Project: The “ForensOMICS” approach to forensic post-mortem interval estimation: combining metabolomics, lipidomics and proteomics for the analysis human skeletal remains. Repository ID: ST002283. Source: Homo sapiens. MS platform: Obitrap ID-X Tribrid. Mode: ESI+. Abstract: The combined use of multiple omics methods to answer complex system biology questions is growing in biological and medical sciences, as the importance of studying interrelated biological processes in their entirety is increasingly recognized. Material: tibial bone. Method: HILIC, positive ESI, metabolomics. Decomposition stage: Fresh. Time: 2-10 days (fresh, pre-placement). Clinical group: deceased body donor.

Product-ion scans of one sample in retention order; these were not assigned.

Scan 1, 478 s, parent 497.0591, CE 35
177.043 <100%> 179.040 <44%> 283.049 <25%> 71.037 <22%> 285.047 <21%> 88.063 <20%> 276.135 <11%> 431.392 <11%>
275.834 <9%> 97.111 <9%> 289.359 <9%> 368.325 <9%> 187.074 <8%> 205.857 <8%>

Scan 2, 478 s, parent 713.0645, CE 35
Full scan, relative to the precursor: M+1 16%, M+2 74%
285.046 <100%> 287.043 <60%> 179.040 <47%> 283.049 <40%> 177.043 <37%> 338.049 <30%> 340.047 <24%> 232.043 <9%>
289.040 <8%> 181.037 <8%> 336.052 <7%> 342.043 <6%> 88.063 <5%> 230.046 <4%> 234.040 <4%> 393.050 <4%>
391.053 <4%> 194.070 <2%> 196.066 <2%>

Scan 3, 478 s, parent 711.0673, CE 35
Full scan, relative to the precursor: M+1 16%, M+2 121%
285.048 <100%> 283.051 <70%> 177.044 <43%> 338.052 <30%> 179.041 <27%> 287.045 <24%> 336.055 <18%> 340.049 <12%>
232.045 <8%> 230.048 <6%> 391.056 <6%> 88.064 <2%> 194.071 <2%>

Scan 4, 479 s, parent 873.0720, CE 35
836.737 <100%> 533.282 <99%> 490.062 <94%> 732.999 <90%> 461.459 <87%> 406.796 <86%> 250.003 <84%> 827.209 <83%>
368.661 <83%> 278.106 <77%> 496.593 <75%> 207.900 <73%> 134.088 <60%> 116.105 <51%> 98.859 <50%> 99.867 <49%>
109.927 <43%> 100.991 <42%>

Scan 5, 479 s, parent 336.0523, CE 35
280.878 <100%> 82.058 <86%> 219.173 <81%> 79.999 <78%> 122.862 <78%> 112.124 <75%>

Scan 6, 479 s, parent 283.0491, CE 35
89.059 <100%> 81.050 <69%> 155.962 <64%> 114.961 <63%> 177.173 <61%> 79.911 <59%>

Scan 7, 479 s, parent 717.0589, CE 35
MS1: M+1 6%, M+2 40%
287.045 <100%> 285.048 <66%> 289.042 <63%> 179.041 <50%> 340.049 <34%> 181.038 <32%> 342.046 <21%> 177.044 <20%>
234.040 <13%> 291.039 <12%> 283.050 <11%> 232.044 <8%> 338.050 <8%> 632.174 <7%> 344.042 <7%> 652.050 <7%>
543.443 <6%> 165.792 <6%> 177.037 <6%> 88.919 <5%> 618.654 <5%>

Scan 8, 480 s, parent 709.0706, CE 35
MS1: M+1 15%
283.051 <100%> 285.048 <68%> 177.044 <53%> 336.055 <29%> 338.052 <22%> 179.041 <17%> 391.055 <6%> 421.853 <5%>
230.048 <5%> 586.111 <5%> 570.138 <5%> 177.164 <4%>

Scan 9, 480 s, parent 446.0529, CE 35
88.063 <100%> 179.040 <90%> 177.043 <77%> 71.037 <59%> 162.894 <46%> 271.953 <46%> 69.010 <40%> 225.758 <40%>

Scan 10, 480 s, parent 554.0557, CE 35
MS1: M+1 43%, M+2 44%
287.044 <100%> 285.047 <95%> 179.040 <61%> 89.059 <58%> 254.851 <35%> 302.324 <35%> 356.217 <35%> 286.180 <34%>
243.204 <33%> 356.861 <32%>

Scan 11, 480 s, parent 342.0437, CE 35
173.460 <100%> 87.130 <13%> 135.570 <12%> 328.462 <12%> 191.684 <12%> 70.774 <12%> 127.099 <11%> 101.640 <11%>
100.460 <11%> 65.881 <11%> 133.077 <10%> 69.163 <10%>

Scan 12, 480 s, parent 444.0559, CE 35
177.043 <100%> 348.213 <98%> 402.904 <90%> 337.160 <84%> 152.840 <80%> 68.897 <80%>

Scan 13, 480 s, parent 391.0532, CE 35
149.023 <100%> 343.700 <76%> 97.993 <71%> 88.063 <70%> 130.072 <69%> 296.314 <61%>

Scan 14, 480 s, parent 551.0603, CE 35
285.046 <100%> 179.040 <71%> 177.043 <65%> 283.049 <50%> 89.059 <47%> 285.064 <30%> 501.746 <30%> 287.042 <30%>
336.054 <29%> 340.050 <26%> 190.905 <26%> 333.756 <26%>

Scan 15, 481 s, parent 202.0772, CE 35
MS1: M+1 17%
202.077 <100%> 62.054 <4%> 102.091 <3%> 101.946 <3%>

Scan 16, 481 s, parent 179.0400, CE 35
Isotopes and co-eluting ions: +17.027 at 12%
73.028 <100%> 103.878 <96%> 100.982 <89%> 69.042 <86%> 110.078 <85%> 69.034 <77%>

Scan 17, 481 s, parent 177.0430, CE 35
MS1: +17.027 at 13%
153.936 <100%> 135.926 <75%> 59.964 <54%> 66.019 <46%>

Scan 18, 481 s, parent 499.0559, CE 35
179.040 <100%> 393.019 <76%> 69.963 <70%> 283.894 <67%> 77.019 <65%>

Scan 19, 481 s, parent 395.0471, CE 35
330.236 <100%> 256.924 <97%> 186.238 <93%> 71.028 <92%> 111.010 <90%> 243.728 <85%> 147.939 <81%> 137.982 <81%>

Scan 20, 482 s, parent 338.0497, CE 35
173.456 <100%> 173.465 <41%> 253.798 <28%> 218.901 <26%> 62.293 <23%> 86.617 <23%> 323.024 <22%> 206.658 <22%>
111.577 <22%> 142.219 <21%> 105.478 <20%>

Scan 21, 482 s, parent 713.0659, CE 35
285.048 <100%> 287.044 <37%> 283.051 <35%> 89.060 <34%> 179.041 <30%> 389.353 <22%> 488.509 <22%> 177.044 <22%>
628.518 <21%> 447.304 <21%> 561.769 <20%> 334.993 <20%> 297.353 <20%> 224.841 <18%>

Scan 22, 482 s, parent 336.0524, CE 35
173.464 <100%> 173.455 <71%> 120.372 <30%> 60.830 <29%> 256.924 <29%> 84.627 <27%> 114.560 <26%> 83.233 <26%>
66.069 <26%> 270.881 <25%> 121.218 <25%> 82.622 <25%>

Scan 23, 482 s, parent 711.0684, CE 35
89.060 <100%> 133.086 <63%> 177.112 <39%> 87.044 <36%> 422.063 <35%> 133.992 <32%> 473.088 <32%> 281.006 <30%>
550.365 <30%>

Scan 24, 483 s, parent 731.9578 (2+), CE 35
173.457 <100%> 133.085 <97%> 173.465 <68%> 1258.004 <57%> 1230.965 <52%> 231.214 <51%> 512.384 <51%> 177.111 <46%>
254.435 <46%> 417.062 <45%> 561.148 <45%> 189.764 <44%> 222.646 <44%> 173.645 <42%> 202.646 <41%> 251.276 <41%>
177.893 <41%> 185.247 <39%> 167.449 <39%> 138.952 <39%> 134.802 <37%> 132.009 <37%>

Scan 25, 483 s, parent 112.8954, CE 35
112.895 <100%> 96.080 <85%> 70.065 <51%> 81.057 <28%> 84.922 <18%>

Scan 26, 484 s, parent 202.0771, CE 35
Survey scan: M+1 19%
202.077 <100%> 102.091 <4%> 125.086 <4%> 164.877 <4%> 92.996 <4%> 173.963 <3%> 85.937 <3%> 137.046 <3%>
99.961 <3%> 150.105 <3%>

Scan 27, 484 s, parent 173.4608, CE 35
173.457 <100%> 136.769 <19%> 72.226 <19%> 159.186 <18%> 53.561 <18%> 94.530 <18%> 97.073 <17%> 78.393 <16%>
79.302 <16%> 84.661 <16%> 57.378 <15%> 105.076 <15%>

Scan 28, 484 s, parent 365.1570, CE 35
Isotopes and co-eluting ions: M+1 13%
365.157 <100%> 112.895 <22%> 303.376 <9%> 339.929 <8%> 249.128 <7%> 168.796 <7%> 87.889 <6%> 280.950 <6%>
74.993 <6%> 330.917 <6%> 78.942 <6%>

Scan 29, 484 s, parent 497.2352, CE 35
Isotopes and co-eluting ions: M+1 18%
497.235 <100%> 147.364 <8%> 173.457 <7%> 173.464 <7%> 112.895 <6%> 147.356 <6%> 147.346 <4%> 147.375 <4%>
234.446 <4%> 147.336 <4%> 130.741 <4%> 173.074 <4%> 103.201 <4%> 82.547 <4%> 70.256 <3%> 147.382 <3%>

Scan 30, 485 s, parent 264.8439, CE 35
112.895 <100%> 135.139 <9%> 83.105 <8%> 248.962 <8%> 104.113 <8%> 76.037 <7%> 221.162 <6%> 85.096 <6%>

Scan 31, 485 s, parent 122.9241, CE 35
81.044 <100%> 80.049 <41%> 95.060 <33%> 104.860 <26%> 104.856 <25%>

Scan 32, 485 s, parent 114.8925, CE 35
114.893 <100%> 110.649 <45%> 63.587 <45%> 75.853 <42%> 94.193 <41%> 66.008 <41%> 51.883 <40%> 51.558 <39%>
64.736 <37%> 60.293 <37%> 64.271 <36%> 59.858 <36%> 52.549 <34%>

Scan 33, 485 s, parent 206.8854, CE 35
122.924 <100%> 147.356 <12%> 147.366 <12%> 173.459 <11%> 147.346 <10%> 147.336 <9%> 155.647 <7%> 147.374 <6%>
93.026 <6%> 147.384 <6%> 147.608 <6%> 118.151 <6%> 94.617 <6%> 78.522 <5%>

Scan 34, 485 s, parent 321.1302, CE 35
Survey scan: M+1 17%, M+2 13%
321.130 <100%> 291.776 <28%> 249.263 <25%> 87.009 <20%> 260.242 <20%> 114.930 <18%>

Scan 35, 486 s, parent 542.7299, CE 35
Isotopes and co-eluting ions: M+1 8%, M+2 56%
122.924 <100%> 206.885 <73%> 290.846 <47%>

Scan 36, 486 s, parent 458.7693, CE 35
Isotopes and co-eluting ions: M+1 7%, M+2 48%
122.924 <100%> 206.885 <62%> 290.846 <6%>

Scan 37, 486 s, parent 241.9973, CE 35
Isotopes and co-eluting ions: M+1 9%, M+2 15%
241.997 <100%> 143.865 <60%> 62.988 <51%>

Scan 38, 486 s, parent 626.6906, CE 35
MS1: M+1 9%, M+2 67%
122.924 <100%> 206.885 <78%> 290.846 <75%> 374.808 <5%> 89.059 <4%> 281.821 <2%> 566.384 <2%> 295.222 <2%>
132.961 <2%> 117.982 <2%> 154.091 <2%>

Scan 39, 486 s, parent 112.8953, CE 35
112.895 <100%> 96.080 <61%> 70.065 <43%> 53.991 <18%>

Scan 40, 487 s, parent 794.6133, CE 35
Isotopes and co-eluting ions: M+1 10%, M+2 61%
290.846 <100%> 206.885 <88%> 122.924 <83%> 458.769 <28%> 374.808 <9%> 465.470 <3%> 667.826 <3%> 724.871 <3%>
644.719 <3%> 223.756 <3%> 212.189 <3%> 227.149 <2%> 154.870 <2%> 225.982 <2%> 145.064 <2%> 204.158 <2%>
274.052 <2%> 132.074 <2%>

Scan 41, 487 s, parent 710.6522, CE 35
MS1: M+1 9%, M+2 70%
290.849 <100%> 122.925 <86%> 206.887 <74%> 374.811 <7%> 458.773 <5%> 290.820 <2%>

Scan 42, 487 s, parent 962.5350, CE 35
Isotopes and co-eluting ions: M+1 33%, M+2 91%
290.846 <100%> 206.885 <78%> 122.924 <71%> 458.769 <65%> 542.730 <23%> 374.808 <8%> 912.646 <6%> 799.129 <6%>
459.813 <5%> 944.847 <5%> 216.038 <5%> 703.115 <5%> 567.914 <5%> 256.184 <4%> 293.849 <4%> 223.787 <4%>
191.199 <4%> 136.042 <4%> 107.899 <3%> 98.091 <3%>

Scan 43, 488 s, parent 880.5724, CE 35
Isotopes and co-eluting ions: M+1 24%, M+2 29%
290.846 <100%> 122.924 <95%> 206.885 <74%> 292.844 <56%> 208.883 <27%> 458.768 <25%> 460.768 <21%> 124.922 <17%>
374.809 <13%> 544.729 <11%> 542.734 <8%> 474.128 <5%> 578.280 <5%> 662.322 <5%> 346.736 <5%> 273.744 <5%>
320.289 <4%> 124.927 <4%> 193.822 <4%> 109.883 <4%> 115.957 <3%> 111.956 <3%>

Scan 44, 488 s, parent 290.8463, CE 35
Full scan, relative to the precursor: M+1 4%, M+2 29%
122.924 <100%> 206.885 <3%>

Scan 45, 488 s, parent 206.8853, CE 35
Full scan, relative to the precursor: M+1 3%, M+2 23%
122.924 <100%> 173.458 <5%> 94.929 <2%>

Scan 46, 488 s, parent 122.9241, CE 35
94.929 <100%> 122.924 <89%> 75.039 <77%> 60.938 <75%>

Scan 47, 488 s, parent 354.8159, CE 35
122.924 <100%> 103.075 <18%> 66.000 <13%> 80.037 <13%> 95.015 <11%>

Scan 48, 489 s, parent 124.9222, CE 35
76.067 <100%> 107.060 <92%> 65.079 <86%> 65.042 <85%> 53.010 <82%> 77.945 <81%> 75.928 <80%> 87.123 <79%>

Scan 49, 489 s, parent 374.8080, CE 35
122.924 <100%> 206.885 <31%> 187.126 <4%> 113.995 <4%> 119.990 <3%> 291.286 <3%> 344.116 <3%> 77.032 <3%>
350.075 <3%> 110.988 <3%> 118.919 <3%> 140.875 <3%> 84.913 <3%>

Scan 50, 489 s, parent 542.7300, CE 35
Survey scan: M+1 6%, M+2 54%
122.924 <100%> 206.885 <73%> 290.846 <44%>

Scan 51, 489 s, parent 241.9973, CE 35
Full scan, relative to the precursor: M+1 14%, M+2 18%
129.102 <100%> 86.060 <85%> 99.938 <50%> 172.114 <47%> 112.092 <45%> 84.020 <45%>

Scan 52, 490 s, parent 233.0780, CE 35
173.462 <100%> 185.136 <27%> 230.505 <24%> 112.821 <24%> 74.714 <24%> 114.093 <24%> 69.174 <22%> 56.471 <19%>

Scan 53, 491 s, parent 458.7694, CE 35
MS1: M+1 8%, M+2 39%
122.924 <100%> 206.885 <55%> 290.846 <8%>

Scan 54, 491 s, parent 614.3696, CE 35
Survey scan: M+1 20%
614.369 <100%> 89.059 <48%> 546.625 <38%> 302.854 <37%> 84.911 <31%> 433.410 <30%>

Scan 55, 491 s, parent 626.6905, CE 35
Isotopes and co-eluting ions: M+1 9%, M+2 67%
122.924 <100%> 290.846 <92%> 206.885 <87%> 374.807 <4%> 89.059 <4%> 304.309 <4%> 610.255 <3%> 141.149 <3%>
129.964 <3%> 157.041 <3%>

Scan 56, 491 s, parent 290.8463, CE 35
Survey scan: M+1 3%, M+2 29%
122.924 <100%> 206.885 <3%>

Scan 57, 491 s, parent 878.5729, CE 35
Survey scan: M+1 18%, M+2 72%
290.846 <100%> 206.885 <90%> 122.924 <68%> 458.769 <46%> 374.808 <19%> 542.731 <12%> 427.157 <12%> 306.684 <12%>
449.664 <10%> 593.735 <10%> 466.555 <10%> 197.940 <10%> 153.013 <9%> 330.868 <9%> 195.990 <9%> 213.852 <9%>
197.031 <9%> 148.124 <8%> 141.945 <8%> 175.823 <8%> 129.143 <7%> 110.088 <6%>

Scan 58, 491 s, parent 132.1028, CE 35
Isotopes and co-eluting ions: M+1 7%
86.096 <100%>

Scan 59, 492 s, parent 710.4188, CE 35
290.848 <100%> 122.925 <89%> 206.887 <69%> 710.424 <60%> 692.855 <10%> 458.774 <9%> 219.955 <8%> 220.951 <8%>
90.127 <7%>

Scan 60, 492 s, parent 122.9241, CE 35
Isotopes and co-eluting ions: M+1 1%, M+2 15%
60.202 <100%> 106.698 <100%> 116.640 <96%> 56.680 <93%>

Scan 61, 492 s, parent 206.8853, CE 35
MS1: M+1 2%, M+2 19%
122.924 <100%> 173.463 <27%> 52.374 <8%> 202.174 <8%> 196.361 <8%> 63.012 <7%> 92.208 <7%> 109.235 <7%>
158.794 <7%> 57.245 <7%> 98.563 <7%> 57.407 <6%>

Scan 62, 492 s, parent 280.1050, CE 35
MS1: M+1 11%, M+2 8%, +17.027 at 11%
220.059 <100%> 219.056 <50%> 108.053 <44%> 188.836 <35%>

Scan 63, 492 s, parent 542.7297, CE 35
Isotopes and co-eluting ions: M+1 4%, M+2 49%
122.924 <100%> 206.885 <67%> 290.846 <47%> 537.834 <5%> 231.294 <4%> 350.966 <4%> 298.775 <4%> 222.078 <3%>
121.027 <3%> 78.027 <3%>
